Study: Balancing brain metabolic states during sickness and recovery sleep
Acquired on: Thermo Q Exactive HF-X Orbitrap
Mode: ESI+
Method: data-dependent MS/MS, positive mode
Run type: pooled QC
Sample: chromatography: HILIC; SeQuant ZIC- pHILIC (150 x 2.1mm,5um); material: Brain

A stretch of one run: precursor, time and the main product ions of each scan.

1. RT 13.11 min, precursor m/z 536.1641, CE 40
55.9690 [5]
73.0467 [31]
91.0572 [24]
149.0449 [17]
158.9606 [5]
167.0550 [28]
201.9712 [36]
202.9682 [6]
219.9810 [6]
225.0417 [9]
239.0962 [7]
266.9995 [10]
281.0502 [13]
283.0321 [14]
299.0611 [100]
341.9148 [6]
344.9772 [20]
359.0285 [7]
359.9260 [36]
415.0351 [11]
503.1033 [8]
519.1446 [5]

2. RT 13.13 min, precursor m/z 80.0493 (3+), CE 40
52.8641 [1]
53.0389 [1]
65.0011 [1]
75.5266 [1]
80.0493 [100]
127.2490 [1]
148.1888 [1]

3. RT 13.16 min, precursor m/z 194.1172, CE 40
72.0806 [4]
98.9840 [16]
158.9605 [54]
176.9710 [100]

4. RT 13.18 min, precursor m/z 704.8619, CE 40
98.9841 [11]
158.9606 [26]
176.9710 [100]
352.9346 [43]

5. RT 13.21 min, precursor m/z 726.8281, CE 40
198.9530 [64]
216.9520 [5]
234.9606 [6]
276.9276 [8]
294.9371 [5]
356.8934 [31]
374.9053 [100]
392.9144 [58]
550.8691 [19]

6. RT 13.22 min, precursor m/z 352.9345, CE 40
98.9840 [19]
158.9605 [58]
176.9710 [100]

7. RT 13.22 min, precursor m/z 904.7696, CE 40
98.9840 [9]
158.9604 [28]
176.9711 [92]
358.8843 [5]
376.8916 [29]
394.8902 [21]
552.8464 [100]

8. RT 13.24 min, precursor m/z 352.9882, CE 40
98.9840 [14]
158.9604 [47]
176.9710 [100]

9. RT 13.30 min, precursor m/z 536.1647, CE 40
60.0883 [5]
73.0467 [34]
91.0572 [24]
108.9010 [5]
144.9171 [5]
149.0451 [22]
167.0550 [31]
201.9708 [45]
202.9677 [11]
225.0434 [11]
233.2038 [7]
239.0944 [7]
266.9996 [14]
281.0514 [17]
283.0306 [21]
299.0615 [100]
344.9767 [22]
359.0285 [6]
359.9247 [42]
415.0367 [17]
503.1084 [12]

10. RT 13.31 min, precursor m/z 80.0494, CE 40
80.0245 [1]
80.0493 [100]

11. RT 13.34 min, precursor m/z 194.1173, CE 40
72.0806 [5]
98.9841 [13]
158.9605 [50]
176.9711 [100]

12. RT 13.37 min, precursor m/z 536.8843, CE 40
73.0469 [6]
141.0115 [4]
142.9909 [9]
149.0447 [6]
158.9605 [13]
167.0554 [7]
184.9556 [5]
202.9674 [89]
220.9785 [20]
231.0922 [7]
299.0612 [14]
300.0621 [15]
342.9089 [13]
360.9204 [100]
416.0353 [4]
504.1060 [7]
536.8829 [9]

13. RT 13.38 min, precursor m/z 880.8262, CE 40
98.9839 [8]
158.9604 [24]
176.9710 [100]
352.9346 [61]

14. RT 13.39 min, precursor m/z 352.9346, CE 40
98.9839 [12]
158.9605 [42]
176.9710 [100]

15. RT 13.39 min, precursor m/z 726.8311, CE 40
198.9529 [69]
234.9622 [4]
276.9287 [11]
294.9385 [7]
296.9160 [6]
338.8833 [4]
356.8924 [29]
374.9048 [100]
392.9145 [67]
550.8686 [26]

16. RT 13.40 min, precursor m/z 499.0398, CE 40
84.0807 [64]
130.0862 [58]
147.1125 [100]
169.9480 [6]

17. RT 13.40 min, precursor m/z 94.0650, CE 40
91.2332 [1]
94.0650 [100]

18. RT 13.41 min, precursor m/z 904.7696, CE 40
98.9840 [9]
158.9604 [27]
176.9710 [81]
358.8793 [5]
376.8914 [30]
394.8908 [19]
552.8463 [100]

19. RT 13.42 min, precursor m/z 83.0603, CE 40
55.0544 [44]
83.0602 [100]

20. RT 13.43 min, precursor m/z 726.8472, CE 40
198.9530 [70]
234.9619 [9]
276.9275 [8]
356.8938 [30]
374.9051 [100]
392.9144 [63]
392.9697 [4]
550.8707 [22]

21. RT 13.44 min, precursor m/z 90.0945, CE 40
58.4795 [1]
60.0567 [16]
72.0806 [22]
90.0947 [100]

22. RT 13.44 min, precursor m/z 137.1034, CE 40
90.0945 [100]
91.0541 [27]
119.0490 [16]
137.1041 [36]

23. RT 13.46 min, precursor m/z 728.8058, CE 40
98.9839 [11]
158.9605 [34]
176.9710 [84]
218.9279 [5]
358.8830 [10]
376.8932 [50]
394.8931 [21]
552.7485 [5]
552.8469 [100]

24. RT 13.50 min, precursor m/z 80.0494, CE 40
53.0388 [1]
80.0494 [100]

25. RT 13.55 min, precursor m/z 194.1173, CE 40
72.0807 [6]
98.9841 [16]
158.9606 [54]
176.9711 [100]

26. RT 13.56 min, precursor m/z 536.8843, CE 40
73.0468 [10]
142.9910 [10]
158.9607 [9]
167.0555 [11]
176.9724 [4]
202.9673 [100]
220.9783 [18]
239.0959 [5]
299.0627 [14]
300.0616 [18]
301.1756 [4]
342.9099 [14]
360.9201 [93]
416.0367 [6]
504.1105 [6]

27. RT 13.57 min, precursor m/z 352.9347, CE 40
98.9840 [18]
158.9606 [56]
176.9710 [100]

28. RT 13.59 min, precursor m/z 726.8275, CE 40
198.9532 [88]
216.9502 [4]
234.9616 [5]
276.9279 [8]
294.9378 [7]
356.8939 [30]
374.9055 [100]
392.9153 [75]
550.8653 [24]

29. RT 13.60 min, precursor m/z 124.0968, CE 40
83.0603 [100]
107.0602 [29]

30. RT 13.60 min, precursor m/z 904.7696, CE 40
98.9840 [10]
158.9605 [29]
176.9711 [93]
358.8801 [5]
376.8919 [32]
394.8907 [23]
552.8464 [100]

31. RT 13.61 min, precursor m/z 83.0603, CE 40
55.0543 [35]
83.0602 [100]

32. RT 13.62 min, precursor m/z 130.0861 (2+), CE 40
84.0443 [100]
84.0806 [50]
130.0862 [26]

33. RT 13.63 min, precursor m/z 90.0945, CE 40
60.0566 [14]
72.0806 [25]
74.1090 [2]
90.0947 [100]

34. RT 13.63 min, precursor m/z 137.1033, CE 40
81.0696 [5]
90.0945 [100]
91.0540 [26]
95.0857 [5]
119.0491 [12]
137.1044 [35]

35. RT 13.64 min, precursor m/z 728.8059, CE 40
98.9842 [13]
158.9604 [44]
176.9711 [89]
218.9281 [6]
236.9368 [4]
304.2895 [9]
358.8820 [10]
376.8936 [47]
394.8909 [18]
552.8474 [100]

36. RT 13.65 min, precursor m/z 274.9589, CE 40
201.1366 [15]
251.8996 [72]
257.9327 [72]
269.9098 [100]

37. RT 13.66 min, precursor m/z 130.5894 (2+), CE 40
57.0699 [4]
65.0602 [7]
70.0650 [9]
74.0962 [9]
78.0498 [6]
78.0680 [8]
84.0443 [100]
84.0807 [34]
85.0474 [12]
99.0733 [7]
114.0912 [7]
116.0703 [6]
175.1186 [10]
201.0971 [5]
229.2604 [6]

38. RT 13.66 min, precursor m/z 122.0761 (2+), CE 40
56.0496 [48]
57.0336 [20]
60.0556 [8]
62.1214 [5]
65.0603 [11]
67.0546 [5]
70.0651 [23]
75.0755 [16]
78.0500 [13]
78.0681 [11]
80.0496 [9]
87.0438 [8]
100.3536 [4]
104.0497 [6]
104.0704 [100]
116.0045 [5]
116.0702 [5]
231.8269 [8]

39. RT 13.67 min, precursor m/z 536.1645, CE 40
73.0467 [34]
91.0573 [28]
149.0445 [19]
167.0552 [39]
201.9710 [40]
225.0428 [7]
239.0943 [5]
262.2229 [6]
266.9988 [11]
281.0517 [13]
283.0301 [13]
299.0260 [11]
299.0609 [100]
304.2786 [9]
324.1701 [6]
341.9186 [5]
344.9761 [29]
359.0284 [9]
359.9234 [26]
360.9182 [6]
415.0351 [17]
503.1066 [15]

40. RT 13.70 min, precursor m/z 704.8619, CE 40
98.9839 [9]
158.9605 [31]
176.9711 [100]
352.9346 [42]

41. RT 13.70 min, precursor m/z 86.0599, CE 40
69.0334 [6]
86.0599 [100]

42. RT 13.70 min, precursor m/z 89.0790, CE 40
60.0445 [11]
71.0683 [6]
72.0443 [74]
72.0807 [6]
89.0788 [100]

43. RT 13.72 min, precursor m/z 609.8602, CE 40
73.0466 [34]
91.0575 [37]
98.9840 [19]
113.0309 [18]
158.9609 [42]
172.8897 [18]
176.9711 [100]
228.2404 [51]
285.0105 [24]
299.0623 [22]
304.2925 [32]
352.9351 [41]
355.0683 [60]

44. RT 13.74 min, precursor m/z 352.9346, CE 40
98.9840 [15]
158.9605 [45]
176.9711 [100]

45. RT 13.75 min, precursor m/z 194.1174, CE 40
72.0807 [6]
98.9841 [16]
158.9605 [55]
176.9710 [100]

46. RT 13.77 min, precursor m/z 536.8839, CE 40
73.0467 [8]
91.0571 [8]
149.0450 [5]
158.9612 [14]
167.0554 [11]
202.9674 [83]
202.9890 [5]
220.9781 [15]
228.9270 [12]
241.9321 [5]
299.0617 [15]
300.0613 [20]
304.2891 [8]
318.9080 [4]
342.9096 [10]
360.9204 [100]
416.0293 [6]
536.8865 [6]

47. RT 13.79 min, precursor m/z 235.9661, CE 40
159.0650 [100]
165.0536 [15]
218.9403 [99]
223.7718 [15]
235.9657 [23]

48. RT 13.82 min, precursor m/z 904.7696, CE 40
98.9843 [10]
158.9606 [25]
176.9711 [83]
358.8842 [5]
376.8922 [31]
394.8919 [25]
552.8461 [100]

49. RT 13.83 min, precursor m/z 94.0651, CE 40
94.0649 [100]

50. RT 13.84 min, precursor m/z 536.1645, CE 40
73.0467 [30]
91.0571 [24]
149.0455 [25]
167.0555 [41]
201.9706 [23]
225.0422 [8]
239.0939 [11]
266.9998 [9]
281.0516 [14]
283.0318 [12]
299.0609 [100]
304.2738 [8]
316.1748 [5]
341.9137 [8]
344.9762 [21]
359.0273 [6]
359.9252 [19]
415.0378 [19]
503.1087 [11]

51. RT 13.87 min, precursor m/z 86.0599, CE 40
69.0334 [7]
86.0599 [100]

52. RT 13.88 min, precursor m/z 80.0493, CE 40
53.9165 [1]
80.0493 [100]

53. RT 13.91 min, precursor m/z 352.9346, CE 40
98.9840 [21]
158.9605 [68]
176.9711 [100]

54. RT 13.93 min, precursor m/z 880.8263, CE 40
98.9841 [10]
158.9606 [24]
176.9710 [100]
352.9346 [46]

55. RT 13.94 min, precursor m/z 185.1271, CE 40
64.0501 [37]
75.0755 [100]
120.0946 [6]
122.0843 [42]
138.1053 [19]
167.1034 [14]
185.1270 [92]

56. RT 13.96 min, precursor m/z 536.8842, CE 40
73.0470 [11]
91.0574 [7]
142.9911 [7]
149.0455 [6]
158.9609 [13]
167.0567 [7]
168.0569 [5]
202.9675 [95]
220.9782 [16]
244.9674 [4]
299.0610 [15]
300.0637 [16]
304.2803 [6]
342.9107 [14]
345.9763 [5]
360.9208 [100]
360.9726 [6]
504.1107 [6]
536.8842 [6]

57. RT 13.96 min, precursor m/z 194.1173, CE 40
72.0806 [5]
98.9840 [18]
158.9606 [54]
176.9711 [100]

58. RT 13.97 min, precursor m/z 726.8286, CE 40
175.1192 [9]
198.9532 [81]
234.9609 [5]
276.9266 [11]
294.9371 [7]
356.8930 [35]
374.9055 [100]
392.9145 [68]
415.9330 [4]
550.8701 [25]

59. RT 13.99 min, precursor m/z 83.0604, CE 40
55.0544 [38]
83.0602 [100]

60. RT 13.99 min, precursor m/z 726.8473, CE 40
175.1193 [13]
198.9531 [85]
216.9509 [6]
234.9602 [6]
276.9276 [12]
278.9064 [6]
294.9382 [9]
296.9183 [5]
338.8831 [4]
356.8930 [34]
374.9052 [100]
392.9154 [58]
550.8691 [26]
